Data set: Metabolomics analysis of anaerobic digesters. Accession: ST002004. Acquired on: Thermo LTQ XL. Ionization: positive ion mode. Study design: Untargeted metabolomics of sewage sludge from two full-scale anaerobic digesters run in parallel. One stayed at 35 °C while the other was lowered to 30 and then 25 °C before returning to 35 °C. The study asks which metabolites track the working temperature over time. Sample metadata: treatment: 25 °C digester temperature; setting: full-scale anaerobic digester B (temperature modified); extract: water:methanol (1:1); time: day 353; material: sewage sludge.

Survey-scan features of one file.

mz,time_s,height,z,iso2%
124.095,611,9.2e3,-,-
166.106,612,1.3e5,1,-
570.163,612,4.7e4,-,-
279.159,612,1.7e4,-,-
288.121,612,1.7e4,-,-
320.101,613,7.2e4,-,-
277.052,613,4.8e4,-,-
414.321,613,2.9e4,-,-
303.103,613,1.1e4,-,-
270.099,613,7.7e3,-,-
64.015,614,1.2e5,-,-
286.101,614,2.3e4,-,-
643.084,614,1.7e4,-,-
114.091,614,1.1e4,-,-
286.106,614,5.5e4,-,-
286.120,614,4.8e4,-,-
268.097,614,4.7e4,-,-
164.116,614,3.3e4,-,-
286.128,614,2.8e4,-,-
286.125,614,2.2e4,-,-
270.093,614,1.2e4,-,-
222.112,614,1.1e4,-,-
288.110,615,2.5e5,1,-
164.099,615,2.0e4,-,-
286.131,615,1.6e4,-,-
144.101,615,1.6e4,-,-
571.165,615,1.1e4,-,-
341.023,616,3.3e5,1,7
165.109,616,3.2e5,-,-
140.001,616,3.9e4,-,-
364.091,616,2.7e4,-,-
401.035,616,1.8e4,-,-
166.106,617,1.9e5,-,-
382.041,617,3.0e4,-,-
146.094,617,2.2e4,-,-
269.100,617,1.7e4,-,-
304.076,617,1.5e4,-,-
331.172,617,1.0e4,-,-
230.240,617,7.6e3,-,-
326.067,618,2.9e4,-,-
226.122,618,1.9e4,-,-
571.219,618,1.3e4,-,-
303.094,619,1.1e4,-,-
181.028,620,6.2e4,-,-
146.099,620,2.1e4,-,-
164.120,620,1.8e4,-,-
158.012,620,1.8e4,-,-
305.087,620,1.4e4,-,-
165.109,621,3.6e5,1,3
449.216,621,1.4e5,1,11
192.141,621,7.2e4,-,-
242.284,621,3.7e4,-,-
196.952,621,2.3e4,-,-
401.177,621,1.1e4,-,-
123.091,621,1.9e5,-,-
140.001,621,6.4e4,-,-
263.178,621,5.4e4,1,-
178.125,621,4.1e4,-,-
246.206,621,3.2e4,-,-
146.093,621,2.2e4,-,-
164.119,621,2.1e4,-,-
164.171,621,1.9e4,-,-
164.080,621,1.7e4,-,-
177.142,621,1.5e4,-,-
224.128,621,8.6e3,-,-
77.004,621,7.9e3,-,-
281.189,622,4.0e4,-,-
553.207,622,1.4e4,-,-
455.348,622,1.1e4,-,-
274.274,622,9.8e3,-,-
326.067,623,5.7e4,-,-
330.151,623,3.2e4,-,-
116.070,623,3.1e4,-,-
218.033,623,2.6e4,-,-
183.047,623,1.4e4,-,-
479.275,623,1.3e4,-,-
222.151,623,1.1e4,-,-
523.302,623,7.8e3,-,-
176.139,624,1.7e5,-,-
346.163,624,6.2e4,-,-
101.071,624,4.7e4,-,-
170.128,624,2.5e4,-,-
378.979,624,2.2e4,-,-
458.636,624,1.7e4,-,-
104.106,624,9.5e3,-,-
269.104,624,7.5e3,-,-
138.938,624,7.1e3,-,-
74.096,625,1.2e5,-,-
609.175,625,5.1e4,-,-
219.017,625,3.5e4,-,-
212.086,625,3.2e4,-,-
288.117,625,2.0e4,-,-
260.044,625,1.2e4,-,-
435.249,625,9.7e3,-,-
286.108,626,4.7e4,-,-
158.996,626,3.8e4,-,-
199.039,626,2.2e4,-,-
286.098,626,2.2e4,-,-
214.083,626,1.1e4,-,-
60.044,627,3.7e5,-,-
104.992,627,3.5e5,-,-
297.159,627,6.1e4,-,-
363.005,627,5.2e4,-,-
136.940,627,4.0e4,-,-
59.061,627,1.4e4,-,-
266.157,627,1.2e4,-,-
81.044,627,9.0e3,-,-
450.648,628,2.8e4,-,-
201.026,628,1.6e4,-,-
165.013,629,1.6e5,-,-
105.042,629,9.0e4,-,-
180.978,629,7.8e4,-,-
327.045,629,3.1e4,-,-
222.005,629,2.5e4,-,-
541.165,629,2.2e4,-,-
239.110,629,8.4e4,-,-
240.999,629,2.9e4,-,-
146.094,629,2.8e4,-,-
375.250,629,2.3e4,-,-
419.276,629,2.3e4,-,-
463.302,629,2.3e4,-,-
208.074,629,1.3e4,-,-
125.071,629,1.0e4,-,-
140.068,630,2.2e5,-,-
593.201,630,1.2e5,1,15
299.043,630,9.9e4,-,-
568.175,630,6.8e4,-,-
477.204,630,4.8e4,-,-
240.103,630,4.1e4,-,-
204.141,630,2.3e4,-,-
585.129,630,1.9e4,-,-
156.041,630,1.5e4,-,-
326.053,631,3.6e4,-,-
341.028,631,2.8e4,-,-
590.158,631,2.6e4,-,-
268.082,631,1.6e4,-,-
331.081,632,4.6e4,-,-
381.047,632,2.8e4,-,-
347.031,633,1.7e5,1,9
239.117,633,1.9e4,-,-
507.329,633,1.9e4,-,-
187.000,634,8.0e4,-,-
521.167,634,5.6e4,-,-
543.150,634,3.6e4,-,-
331.077,634,3.4e4,-,-
64.023,634,3.1e4,-,-
283.063,634,2.5e4,-,-
238.999,634,1.6e4,-,-
194.669,634,1.3e4,-,-
64.015,635,1.4e5,-,-
239.112,635,7.4e4,-,-
499.186,635,5.9e4,-,-
451.016,635,2.7e4,-,-
463.050,635,1.6e4,-,-
625.153,636,3.9e4,-,-
242.105,636,1.7e4,-,-
447.076,636,3.2e5,1,-
529.078,636,1.5e5,-,-
611.082,636,7.6e4,-,-
369.014,636,6.7e4,-,-
261.081,636,4.7e4,-,-
186.986,636,4.4e4,-,-
241.110,636,4.3e4,-,-
262.084,636,1.8e4,-,-
239.100,637,6.1e4,-,-
308.089,637,1.6e4,-,-
82.026,638,8.6e4,-,-
106.045,638,2.2e4,-,-
268.991,639,8.6e4,-,-
530.083,639,1.6e4,-,-
434.008,640,1.2e5,-,-
188.999,640,9.6e4,-,-
271.002,640,6.8e4,-,-
351.011,640,3.1e4,-,-
268.935,640,2.2e4,-,-
104.743,640,1.3e4,-,-
516.010,641,7.6e4,-,-
186.975,641,3.3e4,-,-
268.870,641,2.6e4,-,-
61.310,641,2.3e4,-,-
448.081,641,2.2e4,-,-
122.964,641,2.0e4,-,-
186.987,642,6.7e4,-,-
693.086,642,4.1e4,-,-
186.981,642,3.9e4,-,-
268.977,642,3.4e4,-,-
80.948,643,9.1e4,-,-
598.013,643,4.2e4,-,-
165.010,643,4.6e4,-,-
490.963,643,2.2e4,-,-
164.948,643,2.1e4,-,-
164.029,643,1.8e4,-,-
353.005,644,3.8e4,-,-
66.149,644,2.4e4,-,-
283.048,644,2.0e4,-,-
173.787,644,1.7e4,-,-
286.971,644,1.6e4,-,-
60.044,645,2.0e5,-,-
309.099,645,1.7e5,-,-
187.009,645,2.7e4,-,-
